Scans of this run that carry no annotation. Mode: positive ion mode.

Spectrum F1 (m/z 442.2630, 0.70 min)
strong (>30%): 230.1137
medium (5-30%): 86.0965 133.0608 185.1649 213.0871
weak (<5%): 169.1336

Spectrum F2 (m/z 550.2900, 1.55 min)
strong (>30%): 550.2850
medium (5-30%): 308.1571 352.1866 405.2099 444.2593 449.2375 488.2877 506.2589
weak (<5%): 169.1326 205.1309 290.1838 452.1519 462.2284 532.2736

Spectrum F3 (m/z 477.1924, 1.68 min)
strong (>30%): 237.1211 378.1277 477.1959
medium (5-30%): 138.0527 229.1550 235.0693 263.0639 281.0743
weak (<5%): 140.0683 214.0535 249.0897 360.1173

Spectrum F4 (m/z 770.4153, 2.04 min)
strong (>30%): 496.2782 560.2759
medium (5-30%): 126.0550 166.0535 181.0976 183.1491 195.1131 199.1083 211.1447 280.1661 296.1605 367.2349 395.2296 770.4158

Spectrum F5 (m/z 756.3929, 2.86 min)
strong (>30%): 756.3908
medium (5-30%): 556.2744 657.3202
weak (<5%): 78.9727 91.9156 309.1120 595.3276 610.4747

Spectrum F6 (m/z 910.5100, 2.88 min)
strong (>30%): 278.1499 544.2818 599.3239 698.3896
medium (5-30%): 86.0965 171.1129 181.0971 199.1074 252.1326 268.1652 296.1599 391.2336 419.2288 617.3250

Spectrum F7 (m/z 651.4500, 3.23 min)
strong (>30%): 183.1495 211.1443 328.2234 651.4448
medium (5-30%): 86.0966 229.1547 231.1709 324.2273

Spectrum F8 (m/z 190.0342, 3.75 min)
strong (>30%): 190.0323
medium (5-30%): 120.0443
weak (<5%): 163.0210

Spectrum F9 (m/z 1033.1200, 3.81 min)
strong (>30%): 384.9967 403.0081 709.0582
medium (5-30%): 91.9149 120.1625 221.2374 335.0451 347.0498 352.0191 387.2787 489.4079 535.9421 555.8994 822.4258

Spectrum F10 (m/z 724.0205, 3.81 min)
strong (>30%): 400.9688
medium (5-30%): 168.0090 433.9495
weak (<5%): 328.9479 622.9753

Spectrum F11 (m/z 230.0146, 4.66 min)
strong (>30%): 157.0720 192.0409 194.0378 230.0144
medium (5-30%): 193.0484 195.0453
weak (<5%): 165.0302 167.0266

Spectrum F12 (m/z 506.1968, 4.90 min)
strong (>30%): 213.9565 226.9401 269.9825 443.1285 445.1437 463.1541
medium (5-30%): 188.9252 195.9456 208.9299 309.1512 327.1624 506.2003
weak (<5%): 307.1349 461.1384

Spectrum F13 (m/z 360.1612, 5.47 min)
strong (>30%): 360.1604
medium (5-30%): 296.2938 328.1347
weak (<5%): 83.0296 130.0176 133.0312 144.8427 150.0579 156.0156 222.7957

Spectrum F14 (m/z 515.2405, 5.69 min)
strong (>30%): 175.0868 190.0323 221.0748
medium (5-30%): 187.0865

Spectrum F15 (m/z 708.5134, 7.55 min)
strong (>30%): 383.1416 439.2037 495.2664 551.3284 607.3924 663.4559
medium (5-30%): 327.0787

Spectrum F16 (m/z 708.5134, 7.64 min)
strong (>30%): 383.1403 439.2040 495.2657 551.3306 607.3911 663.4515
medium (5-30%): 306.1900 327.0778 469.0825 483.4299
weak (<5%): 129.8532 146.1544 214.9153 220.9414

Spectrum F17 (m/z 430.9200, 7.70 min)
strong (>30%): 90.9768 158.9643 226.9518

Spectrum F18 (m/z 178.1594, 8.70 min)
strong (>30%): 178.1591
medium (5-30%): 91.0544 119.0492 131.9741
weak (<5%): 88.0216 113.9636 149.9846 150.9557 159.9691

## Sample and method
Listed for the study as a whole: Pseudomonas, Bacillus
MS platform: Q Exactive
Strain: 1606
Time: 72 hours
Data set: Pseud Bac timecourse
